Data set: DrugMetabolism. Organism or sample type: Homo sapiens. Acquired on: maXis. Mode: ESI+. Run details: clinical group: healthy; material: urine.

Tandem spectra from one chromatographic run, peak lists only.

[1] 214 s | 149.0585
149.057 999
134.037 120
132.001 71
105.033 140

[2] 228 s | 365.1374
365.134 999
347.252 55
324.934 76
281.036 98
251.080 61
208.859 98
194.085 59
179.119 68
147.051 59
136.914 59

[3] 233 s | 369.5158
360.008 666
358.012 814
353.407 500
351.079 518
347.911 518
347.003 999
338.712 703
309.032 537
221.043 555
101.057 481

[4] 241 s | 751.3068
706.537 50
647.048 47
550.799 70
439.196 65
438.191 259
437.193 999
437.140 117
349.841 79
232.889 50
223.993 47

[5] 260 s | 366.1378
366.137 999
319.110 286
311.179 132
288.995 213
286.930 162
162.992 206

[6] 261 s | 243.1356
243.134 999
215.138 66
196.900 38
185.042 76
180.003 62
138.137 59

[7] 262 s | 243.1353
243.137 999
231.960 34
226.209 64
223.015 36
218.959 43
215.132 34
176.988 39
84.956 37

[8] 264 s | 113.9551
108.956 913
90.945 999
89.991 357

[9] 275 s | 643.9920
607.217 631
597.234 999
577.890 684
524.065 605
474.256 526
323.029 552
288.917 657
282.948 684
220.934 500
115.075 762

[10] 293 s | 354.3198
354.319 148
332.307 361
331.303 999
313.289 129
181.012 78
178.050 75
150.988 78
95.012 312
93.035 89
77.003 86

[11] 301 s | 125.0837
116.966 999
115.962 735

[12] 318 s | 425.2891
425.290 999
403.354 57
378.995 67
366.136 57
365.263 54
355.120 62
352.770 67
351.284 60
299.087 72
259.084 54

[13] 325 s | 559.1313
559.132 999
374.101 17
373.115 23
372.099 15
371.106 13
301.075 12
227.022 13
225.064 20
224.067 18
223.062 21

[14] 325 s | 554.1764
373.098 269
372.106 459
371.104 783
356.071 289
355.073 946
299.063 236
297.082 352
225.042 369
224.066 199
223.063 999

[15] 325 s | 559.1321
559.131 999
375.097 11
373.099 19
372.111 28
371.103 20
357.069 32
355.072 11
297.086 19
225.065 11
223.060 13

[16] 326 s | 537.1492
372.099 427
371.101 500
357.074 271
356.071 369
355.072 999
299.062 240
285.012 219
227.024 154
226.042 182
223.062 420

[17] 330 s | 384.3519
363.043 82
343.020 92
339.344 289
338.341 999
325.162 87
321.306 74
304.303 103
303.315 84
163.149 82
148.111 79

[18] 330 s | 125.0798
125.079 999
116.965 118
115.963 318
84.957 170
83.056 229

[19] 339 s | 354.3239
354.319 572
349.314 165
332.303 184
331.302 999
313.297 289
240.262 110
225.066 87
147.085 87
79.015 100
77.002 105

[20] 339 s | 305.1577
305.158 999
298.922 78
282.901 61
281.896 61
260.201 43
253.905 71
252.908 58
217.112 53
197.976 68
174.963 61

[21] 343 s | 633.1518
633.149 999
447.131 61
373.099 140
372.102 48
371.097 85
357.061 87
356.066 74
225.040 37
223.066 68
207.030 44

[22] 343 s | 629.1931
373.100 214
372.100 407
371.101 999
357.070 288
356.069 310
355.070 504
299.062 221
297.084 166
285.007 156
223.064 532

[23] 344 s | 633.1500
633.150 999
373.100 90
372.103 55
371.099 52
357.066 64
356.072 26
355.070 36
301.061 26
225.065 32
223.063 36

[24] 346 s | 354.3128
354.318 345
349.317 166
332.307 312
331.304 999
313.295 312
295.284 84
135.083 127
131.089 138
117.071 141
115.960 103

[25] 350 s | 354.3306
352.267 150
333.308 108
332.303 108
331.302 999
314.300 91
313.285 207
286.829 82
131.086 244
117.072 91
85.093 94

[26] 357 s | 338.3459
338.343 999
322.314 127
321.324 225
303.306 153
135.112 142
121.106 149
111.111 178
85.100 131
83.081 138
81.064 142

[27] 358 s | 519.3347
516.323 150
460.307 335
459.306 826
404.247 133
403.244 752
348.179 286
347.175 999
291.112 446
173.075 143
141.023 140

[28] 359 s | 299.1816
299.184 999
282.278 177
277.908 121
256.920 62
253.194 80
253.174 62
239.148 83
187.149 66
156.877 55
147.110 59

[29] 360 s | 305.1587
305.157 999
303.146 85
280.900 65
271.921 60
262.887 115
230.898 58
216.880 56
211.903 50
192.860 56
191.864 81

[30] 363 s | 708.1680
708.169 999
449.096 48
447.113 61
373.099 110
372.102 48
359.060 34
357.071 97
356.067 75
287.006 68
283.050 45

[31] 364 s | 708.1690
708.169 999
447.123 73
432.087 54
374.104 102
372.107 122
371.100 115
365.137 72
358.067 82
357.067 62
355.070 85

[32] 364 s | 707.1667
707.164 999
447.116 124
432.093 117
430.082 151
373.101 90
372.108 83
371.100 81
365.138 115
357.066 108
184.077 93

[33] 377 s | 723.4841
686.436 165
685.430 230
665.459 137
664.455 522
663.457 999
608.401 338
607.392 494
552.326 203
551.320 158
495.262 235

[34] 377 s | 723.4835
686.438 147
685.434 386
665.461 198
664.456 575
663.453 999
609.403 104
608.388 199
607.394 575
551.329 354
495.269 271

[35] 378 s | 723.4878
686.443 91
685.434 273
665.453 84
664.458 334
663.454 999
608.393 108
607.393 241
552.336 79
551.329 218
495.272 99

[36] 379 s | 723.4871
686.435 108
685.437 264
665.458 93
664.456 484
663.455 999
608.396 124
607.389 276
552.331 79
551.328 163
495.268 125

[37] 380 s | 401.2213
399.312 155
387.013 169
379.002 177
378.003 474
367.996 260
357.994 150
353.683 336
353.183 323
352.678 999
115.961 165

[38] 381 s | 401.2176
399.315 398
387.008 459
379.007 220
378.003 776
377.011 365
360.193 207
357.990 233
353.679 553
353.181 999
352.679 721

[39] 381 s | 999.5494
948.771 49
833.441 44
686.449 67
685.438 154
503.189 44
338.109 127
337.108 999
337.049 44
337.023 42
334.042 44

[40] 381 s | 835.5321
785.844 101
755.348 162
686.432 105
685.448 81
603.524 81
244.177 81
174.073 108
173.076 999
115.069 115
112.035 101

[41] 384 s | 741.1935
504.109 419
503.109 573
429.090 699
415.040 349
359.030 332
355.067 389
301.061 221
300.065 312
299.063 999
281.051 244

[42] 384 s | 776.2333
445.121 321
429.087 388
372.104 346
371.101 856
359.032 268
356.070 385
355.070 999
299.062 741
297.085 269
223.062 429

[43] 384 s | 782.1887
782.186 999
431.090 226
373.129 175
373.096 630
371.102 340
357.069 326
355.069 187
337.104 158
299.066 158
124.084 204

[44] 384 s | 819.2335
504.105 293
503.115 343
445.124 476
431.089 411
429.091 301
372.104 405
371.101 848
355.070 999
299.062 821
223.061 485

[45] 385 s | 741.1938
504.107 267
503.109 540
429.089 340
415.037 215
359.030 242
301.062 148
300.064 242
299.062 999
281.055 170
239.094 330

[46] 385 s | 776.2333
445.122 416
430.092 235
372.101 250
371.102 999
359.027 310
356.068 229
355.071 609
299.063 379
285.013 229
223.064 328

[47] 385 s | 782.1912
782.186 999
448.118 297
447.125 231
445.117 188
431.083 241
373.094 204
372.108 224
361.026 188
357.070 195
124.081 198

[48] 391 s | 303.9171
287.155 234
282.901 491
280.933 266
280.895 999
268.909 330
264.885 274
261.899 395
252.908 942
235.869 250
234.901 516

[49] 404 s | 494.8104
490.806 148
489.811 999
489.253 121
426.798 244
426.772 161
408.775 124
397.794 132
381.796 365
379.800 126
334.807 150

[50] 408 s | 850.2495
445.121 263
429.085 369
373.095 336
372.104 318
371.099 887
359.031 321
356.075 291
355.071 999
299.062 497
223.062 375

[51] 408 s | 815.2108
429.094 202
418.989 127
356.074 294
355.071 999
300.060 165
299.061 422
285.008 119
281.054 153
240.095 125
239.097 346

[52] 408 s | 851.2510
445.118 201
429.089 271
373.097 149
372.103 179
371.103 999
359.031 187
355.068 509
297.084 234
285.010 204
223.062 145

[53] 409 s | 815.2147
503.107 190
429.095 158
416.037 153
415.036 175
357.067 146
356.069 246
355.069 999
299.062 413
281.053 251
239.094 373

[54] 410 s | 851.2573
445.117 608
429.091 331
373.091 334
372.101 449
371.101 528
356.076 181
355.073 999
299.056 337
297.081 207
223.062 277

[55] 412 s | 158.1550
158.153 999
135.968 109
133.971 78
117.953 115
115.960 382
103.088 51

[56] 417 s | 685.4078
647.370 194
643.119 118
626.379 408
625.381 999
570.325 164
569.316 545
513.253 565
457.204 131
445.475 118
431.892 112

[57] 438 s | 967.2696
445.119 561
430.090 241
429.087 876
373.099 245
372.101 290
371.101 969
359.028 317
357.071 227
356.071 283
355.071 999

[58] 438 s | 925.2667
446.119 300
445.121 607
429.086 443
372.103 310
371.103 999
357.063 252
356.076 256
355.071 603
299.067 638
223.065 297

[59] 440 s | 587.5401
587.548 999
559.017 64
558.015 95
540.786 49
351.962 49
335.205 53
277.064 72
273.002 59
208.087 47
160.986 47

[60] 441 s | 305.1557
305.158 999
300.906 71
298.910 103
282.897 52
281.894 58
280.902 138
264.889 42
254.905 42
253.905 40
252.904 129

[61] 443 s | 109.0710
109.073 999
97.004 81

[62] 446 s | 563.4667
507.407 185
327.338 276
311.318 255
310.310 999
299.304 233
293.177 205
283.282 196
282.279 942
237.113 415
209.115 224

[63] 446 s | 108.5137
107.013 888
100.012 925
93.047 666
82.062 999
81.037 888

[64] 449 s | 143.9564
131.958 249
121.962 999
118.965 45
115.974 42
114.954 62
102.043 36
85.034 63

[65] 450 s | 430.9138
394.879 81
387.130 161
385.247 93
362.925 165
227.956 108
227.003 72
226.950 999
163.109 87
158.960 233
90.970 257

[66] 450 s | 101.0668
101.066 999
99.001 62
90.944 42

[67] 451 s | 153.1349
153.138 999
149.952 83
142.961 186
140.948 114
135.065 92
133.973 134
128.979 83
126.963 167
112.011 86
84.953 86
